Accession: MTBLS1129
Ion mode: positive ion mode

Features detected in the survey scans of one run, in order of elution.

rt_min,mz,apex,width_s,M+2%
1.91,131.049,1.8e4,2,-
1.91,77.038,1.6e4,3,-
1.91,188.066,1.2e4,3,-
1.91,654.096,9.8e3,3,-
1.91,117.057,7.9e3,2,-
1.91,286.574,5.2e3,2,-
1.91,346.523,4.2e3,3,-
1.92,550.122,5.3e3,2,-
1.92,152.056,2.2e4,5,-
1.92,529.741,1.3e4,2,-
1.92,589.139,1.2e4,2,-
1.92,281.113,7.9e3,2,-
1.92,314.183,6.8e3,1,-
1.92,366.147,5.4e3,2,-
1.92,627.356,4.6e3,2,-
1.92,548.713,4.2e3,2,-
1.92,463.894,4.2e3,2,-
1.92,550.112,4.1e3,4,-
1.93,112.050,9.2e3,2,-
1.93,306.052,8.7e3,2,-
1.93,573.140,7.4e3,3,-
1.93,298.176,6.3e3,2,-
1.93,310.174,5.5e3,8,-
1.93,462.100,5.4e3,2,-
1.93,397.233,4.6e3,2,-
1.93,438.601,4.6e3,2,-
1.93,476.039,4.3e3,2,-
1.93,357.248,2.3e4,2,10
1.93,367.149,2.0e4,2,-
1.93,542.826,6.3e3,2,-
1.93,329.204,6.0e3,3,-
1.93,329.456,5.0e3,2,-
1.93,280.674,4.6e3,2,-
1.94,535.819,1.3e4,2,-
1.94,179.128,1.0e4,2,-
1.94,472.282,7.0e3,2,-
1.94,546.806,6.2e3,2,-
1.94,357.548,5.9e3,2,-
1.94,336.068,4.7e3,2,-
1.94,605.792,8.2e3,2,-
